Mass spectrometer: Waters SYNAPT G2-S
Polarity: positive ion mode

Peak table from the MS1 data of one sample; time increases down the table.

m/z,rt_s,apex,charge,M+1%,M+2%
768.5910,867,4.9e3,1,60,-
837.5425,867,3.7e3,-,-,-
177.1117,867,3.3e3,-,-,-
774.5217,867,3.0e3,-,-,-
579.5318,867,2.9e3,-,-,-
311.2567,867,2.5e3,-,-,-
759.2196,867,2.5e3,-,-,-
814.6227,867,2.4e3,-,-,-
203.1791,867,2.3e3,-,-,-
635.5216,867,2.3e3,-,-,-
589.4799,867,2.1e3,-,-,-
646.2951,867,2.0e3,-,-,-
696.5726,867,1.8e3,-,-,-
363.2798,867,1.7e3,-,-,-
768.5848,871,6.0e3,1,48,-
281.0508,871,4.4e3,-,-,-
785.4926,871,4.1e3,-,-,-
270.2292,871,3.5e3,-,-,-
607.4906,871,2.5e3,-,-,-
593.5103,871,2.0e3,-,-,-
839.5685,871,1.9e3,-,-,-
355.0686,871,1.8e3,-,-,-
791.5723,876,7.0e3,-,-,-
801.5450,876,3.2e3,-,-,-
293.2252,876,2.9e3,-,-,-
760.2173,876,2.7e3,-,-,-
362.2357,876,1.6e3,-,-,-
288.2393,876,1.6e3,-,-,-
590.3557,879,8.0e3,1,28,-
557.2845,879,7.5e3,1,33,-
601.2484,879,5.0e3,-,-,-
758.2197,879,3.2e3,-,-,-
617.2231,879,2.8e3,-,-,-
391.3408,879,2.0e3,-,-,-
786.5308,879,1.7e3,-,-,-
311.2361,885,3.8e3,-,-,-
603.5316,885,3.5e3,1,35,-
784.0443,888,6.0e3,-,-,-
784.0169,888,5.6e3,-,-,-
782.9542,888,4.3e3,-,-,-
745.5950,888,3.8e3,-,-,-
783.0147,888,3.4e3,-,-,-
783.6449,888,3.1e3,2,98,-
784.1247,888,3.0e3,3,96,-
783.2685,888,2.6e3,-,-,-
782.4709,888,2.5e3,3,152,-
784.3087,888,2.5e3,-,-,-
785.3251,888,2.1e3,-,-,-
782.3292,888,1.6e3,-,-,-
784.2679,893,4.7e3,-,-,-
783.8944,893,4.3e3,3,125,-
783.9472,893,3.6e3,2,62,-
782.9826,893,3.0e3,-,-,-
783.8218,893,2.7e3,3,114,-
783.0995,893,2.5e3,3,224,-
453.3540,893,1.8e3,-,-,-
436.2479,897,8.0e3,-,-,-
808.5333,897,5.4e3,-,-,-
773.5843,897,4.5e3,-,-,-
281.2258,897,3.8e3,-,-,-
784.1824,897,3.5e3,-,-,-
784.0955,897,3.4e3,-,-,-
782.9116,897,3.2e3,2,96,-
784.0627,897,3.2e3,3,95,-
784.1417,897,3.0e3,-,-,-
774.5293,897,2.9e3,-,-,-
782.4537,897,2.4e3,-,-,-
782.7231,897,2.2e3,-,-,-
435.3664,897,1.8e3,-,-,-
736.5712,897,1.5e3,-,-,-
472.1890,901,7.4e3,-,-,-
647.4956,901,6.4e3,1,44,-
787.4652,901,6.2e3,1,59,-
802.5361,901,6.1e3,-,-,-
515.3076,901,5.1e3,-,-,-
784.2121,901,4.4e3,-,-,-
783.4581,901,4.1e3,2,143,-
555.2676,901,3.7e3,-,-,-
591.3574,901,2.9e3,-,-,-
808.7011,901,2.8e3,-,-,-
783.1744,901,2.5e3,-,-,-
783.9908,901,2.4e3,3,153,-
783.4029,901,2.1e3,-,-,-
675.5116,901,1.9e3,-,-,-
747.5676,906,5.8e3,1,29,-
721.5026,906,5.8e3,-,-,-
795.5679,906,4.3e3,-,-,-
804.5005,906,4.2e3,-,-,-
412.2497,909,8.1e3,-,-,-
388.2502,909,7.0e3,-,-,-
547.2417,909,4.4e3,-,-,-
432.2135,909,2.9e3,-,-,-
126.0219,909,2.6e3,-,-,-
768.5926,909,2.0e3,-,-,-
775.5210,909,1.9e3,-,-,-
724.6026,909,1.9e3,-,-,-
773.5467,909,1.8e3,-,-,-
523.4700,909,1.2e3,-,-,-
815.5687,914,4.8e3,-,-,-
828.5036,914,3.8e3,-,-,-
133.0859,914,3.6e3,-,-,-
553.2486,914,3.0e3,-,-,-
584.4695,914,2.8e3,-,-,-
794.5214,914,2.6e3,-,-,-
698.5886,914,2.5e3,-,-,-
581.2821,914,2.4e3,-,-,-
670.5570,914,1.7e3,-,-,-
726.6209,914,1.6e3,-,-,-
245.2261,914,1.6e3,-,-,-
760.4838,918,5.9e3,-,-,-
788.5485,918,4.2e3,-,-,-
796.5851,918,3.7e3,-,-,-
783.0410,918,3.3e3,-,-,-
811.5107,918,3.1e3,-,-,-
813.5274,918,2.5e3,-,-,-
774.5955,918,2.5e3,-,-,-
831.6361,918,2.1e3,-,-,-
684.5741,918,1.6e3,-,-,-
818.5994,923,7.2e3,-,-,-
230.2474,923,6.0e3,-,-,-
844.6040,923,5.2e3,1,51,45
457.2696,923,5.0e3,-,-,-
833.4985,923,4.4e3,1,55,-
837.5330,923,3.5e3,-,-,-
841.4990,923,3.0e3,-,-,-
124.0868,923,2.5e3,-,-,-
822.5994,923,2.3e3,-,-,-
845.5388,927,4.8e3,-,-,-
844.5933,927,3.4e3,1,78,-
818.5274,927,3.2e3,1,66,-
387.2878,927,2.7e3,-,-,-
835.5231,927,2.2e3,-,-,-
774.5803,927,2.0e3,-,-,-
641.2659,931,6.0e3,-,-,-
758.5153,931,5.6e3,-,-,-
635.2481,931,5.2e3,-,-,-
759.5241,931,5.1e3,-,-,-
697.2132,931,4.9e3,-,-,-
747.4917,931,4.9e3,-,-,-
463.2203,931,4.3e3,-,-,-
763.4625,931,4.1e3,-,-,-
561.2812,931,3.1e3,-,-,-
508.4097,931,2.6e3,-,-,-
827.5402,931,2.5e3,-,-,-
203.1791,931,2.3e3,-,-,-
155.0102,936,7.4e3,-,-,-
441.2375,936,7.2e3,-,-,-
597.4834,936,7.1e3,1,39,-
335.0732,936,5.8e3,-,-,-
271.2408,936,3.6e3,-,-,-
579.2905,936,3.3e3,-,-,-
785.5135,936,3.2e3,-,-,-
627.2894,936,3.2e3,-,-,-
118.0863,936,2.9e3,-,-,-
573.2998,936,2.5e3,-,-,-
299.0522,936,2.2e3,-,-,-
379.2835,936,2.1e3,-,-,-
240.2316,936,1.7e3,-,-,-
497.3401,936,1.4e3,-,-,-
546.3499,939,7.8e3,1,41,-
106.0499,939,7.7e3,-,-,-
568.2615,939,7.3e3,-,-,-
499.2838,939,5.5e3,-,-,-
657.2371,939,4.2e3,-,-,-
459.1772,939,2.4e3,-,-,-
760.1819,939,2.1e3,-,-,-
842.5188,944,6.4e3,-,-,-
592.2617,944,4.6e3,1,61,-
835.4199,953,2.9e3,-,-,-
808.9960,957,7.8e3,-,-,-
835.3090,957,7.2e3,-,-,-
809.0937,957,5.8e3,-,-,-
839.4031,957,5.2e3,-,-,-
813.3430,957,4.7e3,-,-,-
809.0408,957,4.5e3,-,-,-
827.7952,957,4.1e3,-,-,-
838.5087,957,4.1e3,-,-,-
839.6411,957,3.9e3,-,-,-
799.4268,957,3.8e3,-,-,-
838.7914,957,3.0e3,-,-,-
770.2796,960,7.5e3,-,-,-
799.4781,960,6.2e3,-,-,-
763.3160,960,6.1e3,-,-,-
839.4456,960,5.4e3,-,-,-
839.5020,960,4.7e3,-,-,-
849.6757,960,4.7e3,-,-,-
839.2496,960,4.4e3,-,-,-
730.1311,960,4.3e3,-,-,-
230.8896,969,7.3e3,-,-,-
213.8886,969,2.9e3,-,-,-
495.1579,969,2.9e3,-,-,-
172.8620,974,6.1e3,-,-,-
244.8664,974,5.3e3,-,-,-
217.8594,974,4.4e3,-,-,-
278.8335,974,4.4e3,-,-,-
258.8855,974,3.4e3,-,-,-
302.8186,974,3.2e3,-,-,-
245.8647,974,3.2e3,-,-,-
316.7957,974,2.6e3,-,-,-
173.8690,974,2.4e3,-,-,-
320.7917,974,2.0e3,-,-,-
378.7575,974,1.7e3,-,-,-
386.7787,974,1.4e3,-,-,-
280.0963,974,1.4e3,-,-,-
363.7889,977,5.4e3,-,-,-
301.0744,977,2.2e3,-,-,-
395.7596,977,1.3e3,-,-,-
365.7891,977,1.2e3,-,-,-
280.8344,977,1.1e3,-,-,-
418.7501,977,9.3e2,-,-,-
496.3352,982,1.0e3,-,-,-
419.7465,982,6.3e2,-,-,-
480.7137,982,5.6e2,-,-,-
499.7635,982,5.1e2,-,-,-
295.8364,986,2.4e3,-,-,-
518.3198,986,2.1e3,1,32,-
408.7881,986,1.9e3,-,-,-
262.8610,986,1.4e3,-,-,-
412.7630,986,1.1e3,1,38,-
546.3458,986,1.1e3,-,-,-
317.8171,986,1.0e3,-,-,-
318.8262,986,6.8e2,-,-,-
309.8506,986,5.6e2,-,-,-
438.7946,986,3.1e2,-,-,-
496.3398,989,1.1e3,-,-,-
355.8040,989,1.0e3,-,-,-
340.8081,989,7.5e2,-,-,-
385.8055,989,7.1e2,-,-,-
407.7842,989,4.7e2,-,-,-
302.0781,989,4.4e2,-,-,-
363.8248,989,3.5e2,-,-,-
519.7015,989,3.0e2,-,-,-
347.8172,994,1.4e3,-,-,-
419.7784,994,8.7e2,-,-,-
544.3331,994,7.0e2,-,-,-
324.8324,994,6.2e2,-,-,-
586.3062,994,5.2e2,-,-,-
353.8346,994,4.6e2,-,-,-
351.7955,994,4.3e2,-,-,-
453.7855,994,4.2e2,-,-,-
402.7783,994,3.4e2,-,-,-
484.7251,994,3.1e2,-,-,-
330.8495,997,6.8e2,-,-,-
340.8032,997,6.1e2,-,-,-
230.8866,997,6.1e2,-,-,-
308.8706,997,6.1e2,-,-,-
417.7746,997,5.9e2,-,-,-
325.8352,997,5.9e2,-,-,-
336.8622,997,5.2e2,-,-,-
387.8057,997,3.9e2,-,-,-
409.7854,997,3.6e2,-,-,-
398.8337,997,2.9e2,-,-,-
334.8159,997,2.6e2,-,-,-
396.7922,1002,8.9e2,-,-,-
240.8836,1002,8.3e2,-,-,-
468.7525,1002,5.7e2,-,-,-
395.7949,1002,5.2e2,-,-,-
474.7710,1002,4.0e2,-,-,-
362.9261,1002,3.6e2,-,-,-
386.8010,1002,3.5e2,-,-,-
489.7332,1002,2.6e2,-,-,-
348.8854,1005,6.3e2,-,-,-
317.8198,1005,6.0e2,-,-,-
373.8141,1005,5.8e2,-,-,-
411.7565,1005,5.7e2,-,-,-
334.8227,1005,5.1e2,-,-,-
379.7891,1005,4.4e2,-,-,-
470.7951,1005,3.9e2,-,-,-
335.8276,1005,3.9e2,-,-,-
375.8117,1005,3.7e2,-,-,-
457.7678,1005,3.6e2,-,-,-
285.8837,1005,3.5e2,-,-,-
408.8211,1005,3.3e2,-,-,-
405.7847,1005,2.9e2,-,-,-
414.8401,1005,2.6e2,-,-,-
501.7621,1005,2.5e2,-,-,-
301.8451,1010,5.5e2,-,-,-
397.7969,1010,4.9e2,-,-,-
363.8583,1010,4.1e2,-,-,-
483.7900,1010,3.9e2,-,-,-
370.0504,1010,3.6e2,-,-,-
479.7379,1010,3.5e2,-,-,-
415.8071,1010,2.9e2,-,-,-
369.8413,1010,2.4e2,-,-,-
357.8413,1014,5.9e2,-,-,-
318.8582,1014,5.4e2,-,-,-
425.7976,1014,5.1e2,-,-,-
412.7985,1014,5.1e2,-,-,-
418.7722,1014,4.9e2,-,-,-
507.7481,1014,4.2e2,-,-,-
464.7460,1014,4.2e2,-,-,-
385.7998,1014,3.7e2,-,-,-
492.7774,1014,3.2e2,-,-,-
554.7422,1014,2.8e2,-,-,-
538.2835,1014,2.6e2,-,-,-
318.8203,1014,2.3e2,-,-,-
445.7712,1014,1.9e2,-,-,-
339.8323,1017,9.2e2,-,-,-
313.8785,1017,4.0e2,-,-,-
486.7594,1017,2.9e2,-,-,-
435.7863,1017,2.7e2,-,-,-
392.8145,1022,8.8e2,-,-,-
309.8581,1022,6.7e2,-,-,-
329.8449,1022,6.2e2,-,-,-
337.8598,1022,4.0e2,-,-,-
357.8464,1022,3.9e2,-,-,-
613.1550,1022,3.1e2,-,-,-
364.8213,1022,2.8e2,-,-,-
430.7736,1022,2.4e2,-,-,-
347.8488,1025,7.2e2,-,-,-
335.8613,1025,6.4e2,-,-,-
407.7894,1025,4.8e2,-,-,-
424.7907,1025,3.8e2,-,-,-
308.8601,1025,3.5e2,-,-,-
447.7733,1025,3.5e2,-,-,-
447.8082,1025,2.9e2,-,-,-
375.8496,1025,2.7e2,-,-,-
537.7379,1025,2.2e2,-,-,-
450.7440,1025,2.2e2,-,-,-
343.8264,1025,1.8e2,-,-,-
251.8983,1025,1.8e2,-,-,-
456.7585,1025,1.7e2,-,-,-
399.7990,1030,7.1e2,1,40,-
407.8143,1030,3.7e2,-,-,-
484.7624,1030,3.7e2,-,-,-
387.8381,1030,3.1e2,-,-,-
336.8595,1030,3.0e2,-,-,-
421.7774,1030,3.0e2,-,-,-
269.9130,1030,2.6e2,-,-,-
452.7944,1030,2.3e2,-,-,-
371.8252,1030,2.3e2,-,-,-
552.7446,1033,5.4e2,-,-,-
364.8176,1033,2.9e2,-,-,-
546.7329,1033,2.7e2,-,-,-
323.8367,1033,1.9e2,-,-,-
389.7790,1038,2.5e2,-,-,-
487.7630,1038,2.3e2,-,-,-
480.7844,1038,2.1e2,-,-,-
369.8329,1042,9.6e2,-,-,-
337.8633,1042,5.7e2,-,-,-
392.8214,1042,5.6e2,-,-,-
339.8371,1042,5.3e2,-,-,-
319.8512,1042,3.4e2,-,-,-
409.8210,1042,3.1e2,-,-,-
318.8522,1042,3.0e2,-,-,-
295.8685,1042,2.2e2,-,-,-
355.0705,1042,2.2e2,-,-,-
548.7283,1042,2.1e2,-,-,-
508.0979,1042,1.9e2,-,-,-
402.8076,1045,7.4e2,-,-,-
369.8253,1045,5.8e2,-,-,-
377.8525,1045,3.1e2,-,-,-
386.8397,1045,3.1e2,-,-,-
429.7983,1045,2.0e2,-,-,-
381.8164,1045,1.9e2,-,-,-
262.8644,1050,3.3e2,-,-,-
477.7768,1050,3.3e2,-,-,-
362.8233,1050,2.9e2,-,-,-
484.1137,1050,2.9e2,-,-,-
475.8109,1050,2.8e2,-,-,-
459.7691,1050,2.3e2,-,-,-
462.7697,1050,1.6e2,-,-,-
309.8640,1053,5.3e2,-,-,-
295.8733,1053,3.9e2,-,-,-
391.8123,1053,3.7e2,-,-,-
552.7503,1053,3.4e2,-,-,-
376.8536,1053,3.4e2,-,-,-
457.7737,1053,2.8e2,-,-,-
461.7729,1053,2.8e2,-,-,-
345.8210,1053,1.8e2,-,-,-
584.7183,1053,1.8e2,-,-,-
425.8313,1053,1.7e2,-,-,-
392.8084,1058,3.9e2,-,-,-
323.8295,1058,2.7e2,-,-,-
332.8466,1058,2.3e2,-,-,-
340.8054,1058,1.8e2,-,-,-
422.7908,1058,1.3e2,-,-,-
317.8523,1061,1.4e3,-,-,-
437.8204,1061,4.1e2,-,-,-
373.8117,1061,3.1e2,-,-,-
387.8081,1061,3.0e2,-,-,-
538.2774,1061,2.9e2,-,-,-
403.8022,1061,2.9e2,-,-,-
441.7931,1061,2.6e2,-,-,-
345.8475,1061,2.5e2,-,-,-
376.8163,1061,1.9e2,-,-,-
379.8211,1063,7.6e2,-,-,-
402.8016,1063,5.1e2,-,-,-
367.8240,1063,4.1e2,-,-,-
434.7746,1063,3.5e2,-,-,-
467.7961,1063,3.5e2,-,-,-
417.7755,1063,2.3e2,-,-,-
363.8209,1063,2.3e2,-,-,-
418.8753,1063,2.2e2,-,-,-
417.7853,1063,2.2e2,-,-,-
427.7900,1063,1.6e2,-,-,-
418.7847,1063,1.6e2,-,-,-
664.1679,1068,5.0e2,-,-,-
396.7907,1068,4.5e2,-,-,-
311.8359,1068,4.1e2,-,-,-
